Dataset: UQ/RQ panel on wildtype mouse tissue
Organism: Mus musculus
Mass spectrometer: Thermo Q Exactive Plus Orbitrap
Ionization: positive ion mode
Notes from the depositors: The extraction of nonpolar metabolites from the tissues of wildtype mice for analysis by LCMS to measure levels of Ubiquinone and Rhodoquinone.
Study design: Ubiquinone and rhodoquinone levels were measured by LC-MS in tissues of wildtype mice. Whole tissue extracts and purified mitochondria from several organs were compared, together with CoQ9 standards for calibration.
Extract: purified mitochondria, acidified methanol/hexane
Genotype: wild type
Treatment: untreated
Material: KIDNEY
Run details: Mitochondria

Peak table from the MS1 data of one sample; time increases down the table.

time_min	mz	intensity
0.01	925.514	4.8e4
0.02	813.527	6.8e4
0.02	832.517	3.7e4
0.03	818.589	7.4e4
0.03	956.458	3.6e4
0.04	773.549	3.7e4
0.04	908.515	4.9e4
0.05	787.524	5.8e4
0.05	831.522	5.7e4
0.06	769.328	1.3e5
0.06	814.658	5.5e4
0.06	908.501	5.0e4
0.06	866.470	4.6e4
0.07	810.523	5.5e4
0.07	876.560	7.4e4
0.08	831.524	5.8e4
0.08	763.591	4.7e4
0.08	837.533	6.8e4
0.08	860.466	5.7e4
0.08	832.507	3.6e4
0.09	813.517	9.3e4
0.09	876.541	7.2e4
0.10	880.598	5.5e4
0.10	866.466	4.8e4
0.10	782.484	4.0e4
0.11	837.523	5.9e4
0.11	877.552	3.6e4
0.12	866.459	4.3e4
0.12	860.465	4.1e4
0.12	876.559	7.4e4
0.13	837.532	5.8e4
0.14	746.586	6.1e4
0.14	831.504	6.0e4
0.14	957.517	4.9e4
0.14	770.850	3.8e4
0.14	763.591	5.3e4
0.14	867.475	4.2e4
0.14	814.660	5.4e4
0.14	876.549	6.8e4
0.14	925.512	4.8e4
0.15	800.547	4.1e4
0.15	831.530	5.0e4
0.15	810.579	4.6e4
0.16	717.531	4.2e4
0.16	746.597	5.6e4
0.16	935.516	3.8e4
0.16	876.542	6.7e4
0.16	892.484	4.7e4
0.17	866.461	4.3e4
0.17	810.522	6.0e4
0.17	832.486	4.0e4
0.17	782.499	3.7e4
0.18	876.558	7.8e4
0.18	837.533	6.3e4
0.18	814.515	1.7e5
0.18	831.527	6.2e4
0.19	787.524	5.4e4
0.19	913.568	4.7e4
0.19	863.475	5.3e4
0.19	832.503	3.8e4
0.20	813.518	9.9e4
0.20	892.490	4.1e4
0.21	832.487	4.1e4
0.21	813.692	6.7e4
0.21	763.611	6.1e4
0.21	721.564	3.5e4
0.21	769.329	9.5e4
0.21	787.504	7.3e4
0.21	782.486	5.0e4
0.22	846.475	3.7e4
0.22	876.544	7.6e4
0.22	886.539	6.2e4
0.23	739.555	4.3e4
0.23	763.592	4.6e4
0.23	814.515	1.6e5
0.23	813.678	7.5e4
0.23	837.530	7.2e4
0.24	782.486	4.6e4
0.24	773.547	3.5e4
0.24	957.523	4.5e4
0.24	925.755	4.5e4
0.25	769.789	7.1e4
0.25	860.504	4.9e4
0.25	877.549	3.6e4
0.25	934.518	7.0e4
0.25	846.483	3.6e4
0.25	866.474	3.6e4
0.26	787.503	5.2e4
0.26	866.457	4.8e4
0.26	832.501	3.7e4
0.26	863.469	3.9e4
0.27	892.492	3.9e4
0.28	908.515	4.1e4
0.28	814.515	1.7e5
0.28	717.530	3.9e4
0.28	860.500	4.5e4
0.28	830.528	1.2e5
0.28	874.487	4.6e4
0.29	787.525	5.1e4
0.29	739.552	4.8e4
0.29	903.571	3.8e4
0.30	957.530	5.2e4
0.30	813.690	7.6e4
0.31	881.585	3.6e4
0.32	818.591	4.8e4
0.32	833.253	4.4e4
0.32	876.566	7.5e4
0.32	867.479	4.2e4
0.33	769.788	7.3e4
0.33	925.517	6.0e4
0.33	813.675	7.1e4
0.33	831.536	5.4e4
0.34	860.521	4.8e4
0.34	863.463	4.3e4
0.34	813.518	9.3e4
0.34	876.551	7.3e4
0.35	769.329	8.1e4
0.35	925.523	5.4e4
0.35	787.522	5.1e4
0.35	810.522	6.4e4
0.35	908.499	4.8e4
0.35	818.570	4.5e4
0.36	763.593	4.8e4
0.36	903.594	4.1e4
0.36	866.473	3.7e4
0.37	874.472	4.0e4
0.37	878.558	4.4e4
0.37	860.519	4.3e4
0.37	831.556	5.6e4
0.38	913.567	4.1e4
0.38	782.484	6.0e4
0.38	787.502	5.4e4
0.38	903.568	3.9e4
0.39	837.528	6.5e4
0.39	878.585	5.5e4
0.39	818.590	4.4e4
0.39	863.464	4.1e4
0.39	892.499	4.0e4
0.39	813.687	6.4e4
0.39	739.545	4.6e4
0.40	860.520	5.1e4
0.40	833.246	5.6e4
0.40	831.535	5.6e4
0.41	892.492	3.9e4
0.41	925.513	6.1e4
0.41	787.523	4.5e4
0.41	913.597	4.3e4
0.41	860.517	5.0e4
0.41	874.484	4.5e4
0.41	834.239	4.4e4
0.42	809.494	1.3e5
0.42	829.547	4.9e4
0.42	832.501	4.1e4
0.43	903.569	4.3e4
0.43	840.537	4.8e4
0.43	803.573	4.7e4
0.43	636.545	4.3e4
0.43	890.458	3.6e4
0.43	870.490	3.6e4
0.44	814.503	1.3e5
0.44	829.537	4.6e4
0.44	922.710	6.3e4
0.44	802.567	5.7e4
0.45	782.495	3.6e4
0.45	785.513	4.2e4
0.45	782.482	4.5e4
0.46	820.592	5.4e4
0.46	913.570	4.0e4
0.46	836.529	4.4e4
0.46	859.548	6.5e4
0.46	717.534	4.6e4
0.47	756.554	4.5e4
0.47	913.742	4.2e4
0.47	760.589	1.4e5
0.47	922.719	7.9e4
0.47	803.574	4.5e4
0.47	721.573	4.3e4
0.47	642.514	4.0e4
0.47	780.560	1.3e5
0.47	974.764	1.0e5
0.47	810.609	1.0e5
0.47	801.690	1.0e5
0.47	765.523	9.3e4
0.47	884.739	8.8e4
0.47	802.559	7.5e4
0.47	830.707	6.9e4
0.47	818.573	6.7e4
0.47	706.590	6.7e4
0.47	620.435	6.3e4
0.47	882.736	5.4e4
0.47	722.509	5.1e4
0.47	739.542	5.0e4
0.47	811.597	4.7e4
0.47	844.707	3.9e4
0.47	822.602	3.8e4
0.47	950.754	1.6e5
0.47	814.667	1.5e5
0.47	886.728	1.4e5
0.47	948.744	1.1e5
0.47	846.693	1.1e5
